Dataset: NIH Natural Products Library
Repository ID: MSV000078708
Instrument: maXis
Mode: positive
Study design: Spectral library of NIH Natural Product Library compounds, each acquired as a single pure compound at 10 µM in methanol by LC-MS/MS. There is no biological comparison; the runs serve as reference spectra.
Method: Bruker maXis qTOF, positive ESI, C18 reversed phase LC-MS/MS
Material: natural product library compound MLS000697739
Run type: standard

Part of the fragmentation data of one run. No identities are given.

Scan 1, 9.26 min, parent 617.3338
strong (>30%): 162.9352 168.9379 186.9466 231.0014 240.9602 242.9617 329.1127 409.1506 411.1521 577.3313 578.3345
medium (5-30%): 98.8688 108.9251 122.9259 145.0226 169.0377 177.8997 180.9481 182.9431 188.0129 216.9871 222.9503 222.9903 224.0065 232.9935 245.0100 454.8815 537.3928

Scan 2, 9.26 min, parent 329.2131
strong (>30%): 116.9299 134.9400 136.9378 144.9313 162.9353 164.9321 180.9468 182.9404 220.9782 234.9562
medium (5-30%): 100.9717 105.1213 108.9200 123.1178 135.9417 140.9742 146.9415 158.9458 159.1115 161.0126 172.9336 184.9450 218.9805 219.0091 222.9607 245.0233 287.0653 288.0643

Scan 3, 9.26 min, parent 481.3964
strong (>30%): 140.1434 141.1539 227.1962 254.0072 256.2962 342.2656 463.2351 474.8948 481.3987

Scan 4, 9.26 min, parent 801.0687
strong (>30%): 122.9235 150.0312 162.9408 170.9605 179.0457 221.9262 244.8449 246.0267 247.0392 289.0782 289.1866 291.0918 305.0867 333.0937 340.9728 376.1846 377.6809 507.1423 537.4386 539.4084 542.8669 543.3656 543.8707 544.3742 545.3925 605.3334 749.3542 751.3510

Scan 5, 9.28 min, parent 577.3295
strong (>30%): 240.9578 240.9831 242.9601 409.1576
medium (5-30%): 168.9358 186.9529 188.9584 196.9450 224.9430 230.9315 241.1871 241.9635 282.2799 324.6570 328.0511 381.3178 391.1353 410.1644 411.1566 412.1257 412.2550 421.2872 540.3290 550.7510 557.6526 563.5288 577.3349

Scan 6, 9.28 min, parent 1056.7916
strong (>30%): 537.3954 538.3989 539.3975
medium (5-30%): 540.3990
weak (<5%): 541.3972

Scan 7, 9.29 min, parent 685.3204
strong (>30%): 161.9459 172.0971 173.0782 217.1608 265.8048 270.9826 316.8792 330.0801 358.2576 379.9976 413.2052 537.3950 538.1106 538.3738 539.3964 682.4055 682.4419 683.4405
medium (5-30%): 325.8127 369.2082 413.6868 442.6634 484.1431 530.5335 531.7399 538.2491 614.2834 660.9549

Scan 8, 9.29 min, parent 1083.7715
strong (>30%): 158.9610 513.8337 537.3870 538.4022 567.4428
medium (5-30%): 116.8723 168.0688 220.9312 226.9458 294.9315 300.8604 319.8017 333.0985 353.1713 362.9246 399.0631 432.8320 460.7670 467.1803 481.4143 539.4138 554.3815 566.1303 569.3839 570.3623 677.7861 811.4818 996.3013

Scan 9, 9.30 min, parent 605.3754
strong (>30%): 537.3936 538.3993
medium (5-30%): 119.0121 152.9611 162.9352 204.9515 227.1362 283.2437 306.8239 325.2955 329.1044 331.1331 346.9303 376.1778 387.1658 403.1967 403.2686 403.7924 463.0168 484.7300 536.9061 538.6138 538.7089 539.4026 539.8755 542.1439 557.3846
weak (<5%): 226.9593

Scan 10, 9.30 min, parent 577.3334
strong (>30%): 168.9290 171.1324 188.9419 221.7543 222.9503 240.9612 242.9599 410.1764 557.6383 575.3782 577.3408
medium (5-30%): 107.9645 160.9444 168.9471 170.9350 188.8407 218.9859 243.2407 287.1561 409.1496 411.1484 438.7483

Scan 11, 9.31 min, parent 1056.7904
strong (>30%): 537.3968 538.4000 539.3975
medium (5-30%): 540.3970

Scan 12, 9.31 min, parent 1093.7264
strong (>30%): 577.3377 579.3323
medium (5-30%): 170.9372 188.9419 207.1084 240.9667 253.8868 256.7426 290.1079 290.8338 340.2419 362.9250 389.8373 409.1508 410.1522 411.1483 413.1459 519.3478 548.3807 577.1269 578.3179 578.3345 578.3513 578.3931 580.3261 581.3373 618.3843 875.5981

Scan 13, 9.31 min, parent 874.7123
strong (>30%): 273.1097 335.7231 365.1274 372.1816 470.7446 528.7791 537.3999 538.3991 539.4138 540.3797 616.7275
medium (5-30%): 220.9371 249.0234 280.8805 310.8743 358.1708 360.2379 375.1479 453.8507 536.8000 537.2244 537.2936 538.3459 539.3809 611.2927 669.3355 698.9966 776.0456

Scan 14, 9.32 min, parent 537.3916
strong (>30%): 537.3960
medium (5-30%): 216.9879 369.2087
weak (<5%): 144.9593 154.0014 183.0032 184.8955 198.9720 201.9166 218.1676 259.9154 292.9961 300.8253 319.2390 353.1520 361.3904 370.2216 370.2522 375.9650 385.1801 386.1790 440.8094 444.1587 456.3508 459.9292 492.3218 494.1474 495.9851

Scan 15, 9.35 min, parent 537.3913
strong (>30%): 537.3928
medium (5-30%): 198.9750 222.8997 387.1068 465.0787
weak (<5%): 144.9626 148.9774 232.9317 234.9950 236.9923 243.1660 249.8153 253.0026 294.8799 372.2044 373.6573 378.0134 378.8536 385.1787 386.1598 426.2073 427.4614 430.6853 453.0409 471.7639 495.7862 511.0490 533.4526

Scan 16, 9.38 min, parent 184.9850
strong (>30%): 96.9370 97.9750 98.9616 100.9277 100.9570 101.9509 114.9582 116.9497 116.9704 118.9676 119.9672 126.9685 128.0740 128.9601 131.9111 132.9479 141.9923 146.0695 154.0659 157.9038 167.0640 169.0973 169.9567
medium (5-30%): 115.9651 121.9679 130.9482 145.0634 165.0532

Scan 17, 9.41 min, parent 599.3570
strong (>30%): 144.9720 159.8882 205.0170 214.9111 216.9262 216.9820 234.9959 245.9327 250.9460 344.8057 372.3045 385.1765 386.1733 387.2167 403.1859 427.8032 441.8010 494.8341 507.3082
medium (5-30%): 247.0236 331.1729 350.1890 362.8795 458.7525 460.8010 475.8972 507.7341 522.4275

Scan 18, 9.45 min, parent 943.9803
strong (>30%): 129.1052 142.9804 214.9226 259.0659 288.9156 411.1479 427.2472 512.1471 805.3521 824.5271 943.9771
medium (5-30%): 452.0753 539.3987 570.7228 583.7793 656.0548 812.1837 827.6962

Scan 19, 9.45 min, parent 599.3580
strong (>30%): 126.9478 144.9721 162.9756 198.9749 199.9672 200.9680 214.9177 216.9922 235.0006 238.9848 243.1504 245.7456 275.7867 331.1653 343.7528 349.2544 352.6735 356.2633 385.1746 386.1667 417.3862 419.2954 433.2994 445.3677 465.0784 479.3242 481.1168 533.1949

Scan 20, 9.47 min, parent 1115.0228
strong (>30%): 194.0345 196.0353
medium (5-30%): 131.0096 148.9775 177.0062 190.0021 195.0335 197.0360 202.0187 204.0094 204.0464 403.7323 504.6623 581.8171 594.6036 730.5426 737.2931 816.1370 838.4910 899.4745 922.0156 961.4442 984.6816 1071.9382 1074.9442
weak (<5%): 887.5998

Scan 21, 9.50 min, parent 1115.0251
strong (>30%): 194.0357 196.0313
medium (5-30%): 104.0649 116.0603 134.9988 136.1599 146.9584 176.0201 181.9952 187.0698 192.0211 194.0730 194.1007 195.0372 197.0428 204.0294 206.0357 524.6999 574.7958 869.0965 887.6769 888.6378 903.3884 909.4103 910.5090 913.4962 939.4294 961.9873

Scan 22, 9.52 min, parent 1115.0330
strong (>30%): 194.0357 196.0343
medium (5-30%): 107.9646 114.1068 146.8933 148.9727 157.8513 176.0308 183.8608 192.0185 192.9822 194.7669 195.0363 197.0232 202.0157 203.9982 424.6724 522.4232 675.7928 685.6537 850.5970 921.9980 944.0106 970.0728 977.4074 992.6611 1115.0444
weak (<5%): 186.9992

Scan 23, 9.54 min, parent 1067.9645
strong (>30%): 134.9595 150.9957 164.9799 166.9895 171.0360 176.9805 475.2590 772.6392 923.0128
medium (5-30%): 175.0021 175.9724 553.3787 609.0948 730.1336 923.2123 941.4432 1061.1224
weak (<5%): 425.0166

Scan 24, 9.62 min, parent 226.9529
strong (>30%): 96.9232 97.9678 98.9697 100.9316 112.9868 117.9353 119.9453 126.9596 128.9499 130.9458 138.9609 140.9836 141.9583 144.9218 149.9093 163.9452 165.8876 165.9158 166.9609 169.9211 170.0742 172.0343 176.9849 197.1012 219.9528
medium (5-30%): 113.9685 132.9072 201.8630

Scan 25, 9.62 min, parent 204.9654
strong (>30%): 97.9704 113.9663 117.0551 120.0761 128.9550 131.9704 144.8927 151.9338 176.8578 178.9098 181.9494 187.1160
medium (5-30%): 152.9511

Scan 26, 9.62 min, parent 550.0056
strong (>30%): 115.9605 166.9442 211.9394 247.9345 260.9498 304.9301 392.7188 408.2596
medium (5-30%): 115.9252 115.9750 120.9413 164.9661 175.9908 247.7747 248.9258 283.9004 312.2617 339.9260 381.4301 406.7289 427.0992 442.9099 449.1349 453.7697 455.9345 468.3205 482.7641 526.2188

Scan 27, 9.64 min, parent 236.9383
strong (>30%): 109.1006 131.9498 148.0823 150.9662 165.8697 165.9056 167.9060 171.9142 177.9155 185.9191 185.9389 202.9134 205.8812 209.8843 216.9259 218.9592
medium (5-30%): 100.9676 183.9183 216.9904
weak (<5%): 98.9340

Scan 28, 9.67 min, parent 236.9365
strong (>30%): 97.9881 101.9475 150.9321 154.9093 168.9341 168.9729 170.9631 172.8890 174.9863 177.9129 178.9151 181.9199 183.0707 183.9103 183.9235 198.9245 200.8492 234.8707
medium (5-30%): 180.9254 217.9503

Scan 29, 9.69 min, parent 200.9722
strong (>30%): 101.9459 112.9577 113.9685 113.9919 116.9819 120.9566 128.9492 130.9686 131.9795 135.9485 137.9648 140.9600 141.9613 155.9788 174.9046 188.9308 195.9125

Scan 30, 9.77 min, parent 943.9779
strong (>30%): 154.0928 266.9543 357.9369 490.9143 583.7288 587.4517 598.6379 615.6003 620.9152 652.3234 687.6291 695.5271 704.5792 720.9659 730.5311 769.1683 779.5637 790.6612 817.0575 831.5599 877.7419 922.0751 924.0645
medium (5-30%): 480.8853 549.8398 721.2545 721.6608

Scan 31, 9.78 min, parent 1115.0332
strong (>30%): 194.0357
medium (5-30%): 133.9854 148.9725 151.0151 185.1256 187.9854 192.0208 196.0327 204.0348 206.0269 212.0031 555.0557 572.7214 762.1467 763.6639 886.5556 886.6089 955.5833 1083.8948
weak (<5%): 195.0472 904.4539

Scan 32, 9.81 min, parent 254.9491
strong (>30%): 116.0644 120.9521 128.0016 128.9649 132.9001 149.9104 160.9087 168.9231 178.9149 180.9171 182.9035 183.9107 185.9279 186.9551 191.9435 195.9137 196.9110 198.9312 211.9276 216.9434 218.9265
medium (5-30%): 165.8977 169.1823 193.9063

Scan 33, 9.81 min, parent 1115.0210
strong (>30%): 194.0353
medium (5-30%): 159.1965 165.8362 173.9975 175.9113 178.8270 192.0212 193.0453 195.0164 195.0359 196.0329 197.0339 197.0674 211.9971 399.7264 581.8928 584.0408 640.0089 671.5964 731.5690 861.7936 892.5917 922.0078 936.4530 946.9946 956.5793 1023.4819 1030.9131

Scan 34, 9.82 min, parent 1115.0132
strong (>30%): 171.9898 192.9791 194.0359 196.0346
medium (5-30%): 107.9664 158.9682 160.9695 178.0190 189.2427 194.2419 195.0416 196.1160 197.0427 304.8917 727.7256 762.8005 777.5976 821.3125 830.6532 878.9745 883.5535 886.5554 922.0084 956.5246 975.8817 1003.5306 1038.5194 1041.4462

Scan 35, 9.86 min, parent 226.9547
strong (>30%): 105.1233 105.9432 112.9805 113.9685 115.9638 118.9490 120.9479 126.9638 128.9402 128.9583 129.8934 132.9096 134.9456 135.9439 136.9017 136.9576 138.9704 140.9600 142.8972 148.9386 151.9804 153.9398 161.1287 167.9138 174.9863 177.9156 177.9766 184.9768

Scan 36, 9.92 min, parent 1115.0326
strong (>30%): 182.2073 194.0343 196.0364
medium (5-30%): 153.8559 175.0021 178.0165 194.2199 195.0390 197.0387 197.7949 223.1078 532.3593 597.6698 724.7228 794.0120 817.6443 818.6348 821.3134 823.6650 824.6364 956.7595 960.5000 1022.9681 1027.4863
weak (<5%): 196.0744
